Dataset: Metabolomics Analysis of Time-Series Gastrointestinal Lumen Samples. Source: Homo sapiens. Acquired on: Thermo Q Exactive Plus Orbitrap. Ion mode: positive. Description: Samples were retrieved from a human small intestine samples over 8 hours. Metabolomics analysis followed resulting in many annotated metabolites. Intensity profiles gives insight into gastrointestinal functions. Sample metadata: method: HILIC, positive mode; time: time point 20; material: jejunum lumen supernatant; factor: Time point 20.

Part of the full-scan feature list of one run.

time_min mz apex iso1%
0.04 123.1002 8.7e5 -
0.07 88.1122 8.3e5 -
0.07 123.1002 8.0e5 -
0.07 198.1807 2.2e5 -
0.08 135.1017 8.3e5 -
0.08 100.0786 1.6e5 -
0.08 60.0447 8.3e5 -
0.08 111.0918 6.2e5 -
0.08 214.1446 5.3e5 -
0.08 214.0297 5.1e5 -
0.08 142.0039 1.6e5 -
0.11 77.0386 1.7e6 -
0.11 60.0447 8.8e5 -
0.11 102.1279 1.5e6 -
0.12 111.0918 6.5e5 -
0.12 214.1444 4.6e5 -
0.12 198.1806 2.4e5 -
0.14 92.0370 4.2e5 -
0.14 144.9823 1.2e6 -
0.15 88.1122 9.7e5 -
0.16 60.0447 9.6e5 -
0.17 214.0340 6.4e5 -
0.17 214.1438 3.6e5 -
0.18 144.9824 1.3e6 -
0.18 135.1018 8.3e5 -
0.18 111.0919 5.3e5 -
0.18 61.0399 5.7e5 -
0.19 101.0792 6.2e5 -
0.21 95.0493 3.5e5 -
0.21 214.1465 6.2e5 11
0.21 214.1091 2.8e5 -
0.21 142.0040 1.8e5 -
0.21 88.1122 9.2e5 -
0.21 101.0792 6.1e5 -
0.23 60.0447 8.4e5 -
0.24 102.1280 1.2e6 -
0.26 102.1279 1.4e6 -
0.27 231.1115 2.0e5 -
0.28 60.0447 8.7e5 -
0.29 198.1771 2.2e5 -
0.29 89.0598 2.0e5 -
0.30 214.0708 2.7e5 -
0.30 88.1122 9.3e5 -
0.31 60.0447 9.4e5 4
0.32 198.1816 2.3e5 -
0.33 102.1280 1.3e6 -
0.33 142.0040 1.9e5 -
0.34 214.1493 5.4e5 11
0.34 77.0386 1.7e6 -
0.35 88.1122 8.7e5 -
0.35 214.1445 5.0e5 -
0.35 101.0792 6.0e5 -
0.37 214.1125 1.6e5 -
0.37 144.9824 1.2e6 -
0.37 214.1476 6.2e5 -
0.37 214.1091 2.5e5 -
0.37 214.0637 1.7e5 -
0.38 72.0809 2.2e5 -
0.40 102.1281 1.3e6 -
0.40 135.1018 8.2e5 -
0.40 60.0447 9.8e5 -
0.40 214.0342 5.7e5 -
0.41 61.0399 5.7e5 -
0.42 144.9824 1.2e6 -
0.42 101.0792 6.3e5 -
0.42 88.1122 8.5e5 -
0.44 88.1122 8.6e5 -
0.45 214.0709 2.2e5 -
0.46 214.0670 1.6e5 -
0.46 77.0386 1.7e6 8
0.46 214.0347 5.4e5 14
0.46 214.1502 4.5e5 -
0.47 214.1444 5.0e5 -
0.47 88.1122 8.6e5 -
0.47 60.0447 8.4e5 -
0.47 198.1816 2.3e5 -
0.49 198.1771 2.3e5 -
0.50 88.1122 9.1e5 -
0.50 119.0687 2.5e5 -
0.50 61.0399 5.0e5 -
0.51 214.0288 3.1e5 -
0.51 77.0387 1.8e6 -
0.51 144.9825 1.3e6 6
0.52 214.0319 6.0e5 -
0.53 214.1457 5.6e5 -
0.53 78.0421 1.8e5 -
0.54 135.1018 9.4e5 -
0.56 214.1437 3.6e5 -
0.56 214.1161 1.8e5 -
0.57 77.0387 1.7e6 9
0.57 88.1122 8.8e5 -
0.57 123.1003 7.5e5 4
0.57 214.1491 5.4e5 -
0.59 60.0447 8.6e5 -
0.59 92.0371 2.8e5 -
0.60 102.1281 1.3e6 -
0.60 135.1018 7.6e5 -
0.60 142.0040 1.9e5 -
0.60 72.0809 2.0e5 -
0.61 101.0793 6.5e5 4
0.61 142.0040 1.6e5 -
0.62 61.0399 5.6e5 -
0.63 198.1771 2.2e5 -
0.63 88.1123 8.9e5 -
0.63 89.0599 2.1e5 -
0.64 101.0793 6.1e5 -
0.65 142.0040 1.8e5 -
0.65 214.0358 3.5e5 -
0.66 77.0386 1.6e6 -
0.67 214.0313 6.2e5 -
0.68 77.0387 1.7e6 -
0.68 88.1123 7.9e5 -
0.68 214.0709 2.6e5 -
0.68 214.1126 1.7e5 -
0.69 60.0447 8.9e5 -
0.69 214.0361 4.4e5 -
0.70 88.1123 8.3e5 -
0.70 123.1003 8.1e5 -
0.71 60.0447 9.6e5 -
0.73 102.1279 1.4e6 -
0.73 88.1123 8.6e5 -
0.73 114.0916 4.8e5 -
0.73 77.0387 1.6e6 7
0.74 214.1448 5.6e5 -
0.74 77.0386 1.8e6 8
0.75 146.9807 5.8e5 -
0.75 214.1495 4.9e5 -
0.76 214.0289 2.6e5 -
0.77 214.0361 4.1e5 -
0.78 214.0322 6.3e5 -
0.78 95.0493 4.4e5 -
0.78 142.0041 2.1e5 -
0.79 123.1003 7.7e5 -
0.79 92.0371 3.4e5 -
0.79 60.0447 8.5e5 -
0.80 102.1280 1.2e6 -
0.81 135.1018 8.4e5 9
0.82 77.0387 1.7e6 7
0.82 88.1122 8.9e5 -
0.82 101.0792 6.3e5 -
0.83 61.0400 5.8e5 -
0.83 72.0809 2.0e5 -
0.84 214.0994 8.9e5 -
0.85 103.9557 1.8e5 -
0.87 491.2930 6.9e5 34
0.87 536.3511 3.4e5 43
0.87 214.1159 1.6e5 -
0.88 88.1122 8.1e5 -
0.89 214.1502 3.8e5 -
0.89 135.1018 8.4e5 -
0.90 214.1468 5.9e5 -
0.90 102.1281 1.2e6 -
0.90 88.1122 8.6e5 -
0.90 214.0710 2.3e5 -
0.90 214.1126 1.6e5 -
0.92 77.0388 1.7e6 -
0.92 74.0966 2.3e6 -
0.93 102.1280 1.2e6 -
0.93 759.2242 2.2e5 70
0.93 646.5267 1.7e5 -
0.94 684.2044 5.6e5 61
0.94 758.2230 2.6e5 -
0.94 647.4604 1.2e6 47
0.94 610.1855 8.4e5 55
0.94 78.7217 2.4e5 -
0.94 73.7154 2.4e5 -
0.94 685.4368 2.4e5 -
0.94 694.4981 1.9e5 -
0.94 75.6072 1.8e5 -
0.96 371.3165 9.9e5 18
0.96 419.3164 7.8e5 23
0.96 474.3797 6.5e5 27
0.96 464.3745 4.8e5 32
0.96 502.4111 4.2e5 -
0.96 388.3429 4.1e5 -
0.96 447.3483 2.9e5 -
0.97 391.2850 1.1e6 26
0.97 416.3743 6.2e5 28
0.97 436.3430 6.1e5 26
0.97 554.1769 3.0e5 -
0.97 518.3699 2.8e5 47
0.97 371.1020 2.2e5 -
0.97 446.3485 2.2e5 -
0.97 356.2803 2.0e5 -
0.97 546.4012 1.9e5 -
0.97 531.4090 1.9e5 -
0.97 628.1962 1.6e5 -
0.98 403.2337 3.8e5 -
0.98 273.2065 3.1e5 -
0.98 448.2915 3.0e5 -
0.98 297.2797 2.3e5 -
0.98 311.2951 2.2e5 -
0.98 314.3060 4.7e5 -
0.98 283.2639 4.1e5 -
0.98 300.2906 4.0e5 19
0.98 328.3217 2.7e5 -
0.98 432.3693 2.6e5 -
0.99 279.1598 1.3e6 20
0.99 241.2167 1.0e6 17
0.99 149.0237 9.9e5 -
0.99 269.2482 9.7e5 18
0.99 88.1123 8.5e5 -
0.99 255.2324 8.4e5 23
0.99 324.2177 7.8e5 17
0.99 313.1442 7.1e5 -
0.99 286.2748 6.0e5 -
0.99 272.2590 5.2e5 -
0.99 358.2021 4.5e5 -
0.99 205.0865 2.6e5 -
0.99 330.2648 2.4e5 -
0.99 163.0757 2.1e5 -
1.00 236.2226 2.1e6 12
1.00 227.2010 1.9e6 11
1.00 293.2482 1.1e6 -
1.00 290.1969 7.1e5 -
1.00 336.2905 6.6e5 23
1.00 273.1704 6.5e5 -
1.00 308.2591 6.3e5 -
1.00 244.2278 4.7e5 -
1.00 318.2282 4.4e5 -
1.00 304.2127 4.1e5 -
1.00 258.2435 4.1e5 -
1.00 338.3061 4.1e5 -
1.00 342.2649 3.7e5 -
1.00 302.2333 3.4e5 -
1.00 115.0756 2.5e5 -
1.01 267.1727 1.7e6 -
1.01 292.1762 1.2e6 -
1.01 304.1762 8.1e5 -
1.01 213.1855 7.3e5 -
1.01 273.2217 4.3e5 -
1.01 149.0601 3.8e5 -
1.01 113.0599 3.6e5 -
1.01 312.2305 3.3e5 -
1.01 360.1813 3.2e5 -
1.01 320.2076 3.1e5 -
1.01 368.2803 2.3e6 23
1.01 307.2275 1.9e6 21
1.01 352.2855 1.6e6 22
1.01 324.2540 1.5e6 18
1.01 291.2325 1.4e6 23
1.01 289.2169 8.3e5 23
1.01 262.1656 4.8e5 -
1.01 214.0298 4.5e5 -
1.01 245.1391 4.4e5 -
1.01 199.1697 3.5e5 -
1.01 215.1279 3.1e5 -
1.01 253.1805 2.5e5 -
1.01 327.0090 2.3e5 -
1.01 228.2329 2.2e5 -
1.01 241.1799 2.0e5 -
1.01 350.2697 1.9e5 -
1.01 277.2167 1.9e5 -
1.01 185.1177 1.9e5 -
1.01 286.2381 1.7e5 -
1.01 271.2063 1.7e5 -
1.02 306.3010 1.5e6 18
1.02 459.4164 1.4e6 30
1.02 289.2744 9.6e5 -
1.02 81.0698 6.4e5 -
1.02 305.2117 6.2e5 -
1.02 278.1605 5.5e5 -
1.02 518.4061 4.6e5 41
1.02 380.1170 4.4e5 -
1.02 334.3323 3.8e5 -
1.02 354.2646 3.6e5 -
1.02 378.3588 2.3e5 -
1.02 213.1490 2.1e5 -
1.02 320.3169 2.0e5 -
1.02 79.0541 1.9e5 -
1.03 256.2276 1.9e6 12
1.03 272.2226 1.6e6 -
1.03 675.6780 1.0e6 47
1.03 320.2439 7.0e5 -
1.03 277.1290 7.0e5 -
1.03 490.3746 6.1e5 -
1.03 291.1959 5.5e5 -
1.03 237.1856 5.1e5 -
1.03 326.2333 4.6e5 -
1.03 248.1499 4.6e5 -
1.03 275.2587 3.9e5 -
1.03 230.1755 3.5e5 -
1.03 234.1339 3.4e5 -
1.03 258.2071 3.1e5 -
1.03 364.3430 2.9e5 -
1.03 366.3733 2.7e5 -
1.03 300.1600 2.6e5 -
1.03 84.5837 2.5e5 -
1.03 195.1383 2.1e5 -
1.03 333.3008 2.0e5 -
1.04 723.6618 1.1e6 54
1.04 350.3272 6.6e5 -
1.04 430.3649 5.6e5 -
1.04 240.1962 4.6e5 -
1.04 169.1227 4.4e5 -
1.04 184.1701 4.0e5 -
1.04 250.1785 3.9e5 -
1.04 386.3268 3.7e5 -
1.04 236.2012 3.6e5 -
1.04 179.1434 3.2e5 -
1.04 350.3064 3.1e5 -
1.04 123.0807 2.9e5 -
1.04 151.1121 2.8e5 -
1.04 83.0857 2.8e5 -
1.04 72.0809 2.5e5 -
1.04 267.2076 2.2e5 -
1.04 210.1859 2.1e5 -
1.04 141.0912 2.1e5 -
1.04 192.1512 2.2e6 11
1.04 91.0544 2.0e6 6
1.04 368.3165 2.0e6 26
1.04 227.1647 1.7e6 15
1.04 114.0916 1.6e6 -
1.04 242.1755 1.6e6 9
1.04 128.1073 1.5e6 -
1.04 175.1485 1.5e6 -
1.04 214.1805 1.5e6 13
1.04 417.3693 1.4e6 28
1.04 123.1170 1.4e6 6
1.04 93.0701 1.2e6 -
1.04 131.0858 1.2e6 -
1.04 79.0544 1.1e6 -
1.04 199.1935 1.1e6 -
1.04 245.1755 1.1e6 -
1.04 149.1328 9.6e5 -
1.04 292.2854 9.1e5 -
1.04 147.1171 8.9e5 -
1.04 121.1014 8.9e5 -
1.04 444.3805 8.6e5 -
1.04 97.0650 8.5e5 -
1.04 227.1783 8.3e5 -
1.04 249.2066 7.8e5 -
1.04 105.0701 7.7e5 -
1.04 285.2178 6.7e5 -
1.04 107.0705 6.4e5 -
1.04 61.0465 5.7e5 -
1.04 126.0916 5.5e5 -
1.04 107.8440 5.4e5 -
1.04 156.1386 5.4e5 -
1.04 310.3111 5.2e5 -
1.04 340.3218 5.0e5 -
1.04 224.1649 4.9e5 -
1.04 180.1751 4.7e5 -
1.04 133.1014 4.7e5 -
1.04 165.1279 4.6e5 -
1.04 86.0602 4.5e5 -
1.04 67.0545 4.2e5 -
1.04 149.0965 4.2e5 -
1.04 174.1405 4.0e5 -
1.04 402.3222 3.9e5 -
1.04 61.0473 3.7e5 -
1.04 117.0701 3.5e5 -
1.04 83.0493 3.4e5 -
1.04 229.1938 3.4e5 -
1.04 98.0728 3.3e5 -
1.04 107.8463 3.1e5 -
1.04 85.0650 3.0e5 -
1.04 145.1015 2.7e5 -
1.04 165.1642 2.7e5 -
1.04 127.0756 2.5e5 -
1.04 462.3434 2.2e5 -
1.04 166.1230 2.1e5 -
1.04 266.2123 2.0e5 -
1.04 69.0703 1.9e5 -
1.05 216.1599 1.9e6 -
1.05 77.0387 1.7e6 -
1.05 477.3543 9.2e5 -
1.05 284.2957 9.1e5 -
1.05 135.1171 8.9e5 -
1.05 585.2713 6.4e5 -
1.05 414.3219 5.5e5 -
1.05 529.2090 5.2e5 -
1.05 336.3115 4.7e5 -
1.05 432.2964 4.6e5 -
1.05 180.1387 3.9e5 -
1.05 394.3533 3.7e5 -
1.05 186.1492 3.0e5 -
1.05 212.2016 2.9e5 -
1.05 332.2074 2.6e5 -
1.05 183.1385 2.5e5 -
1.05 584.2638 2.3e5 -
1.05 142.9966 1.9e5 -
1.06 352.3218 1.7e6 22
1.06 291.2536 1.3e6 -
1.06 399.3953 1.1e6 30
1.06 181.1226 6.2e5 -
1.06 212.1651 5.8e5 -
1.06 223.1697 5.5e5 -
1.06 321.2067 4.6e5 -
1.06 119.0858 4.2e5 -
1.06 167.1071 3.6e5 -
1.06 380.3380 3.6e5 -
1.06 202.1442 3.4e5 -
1.06 288.2543 2.8e5 -
1.06 141.1276 2.0e5 -
1.07 368.2803 2.2e6 22
1.07 142.1230 2.1e6 -
1.07 340.2491 2.1e6 18
1.07 135.0807 2.0e6 7
1.07 155.1070 1.9e6 -
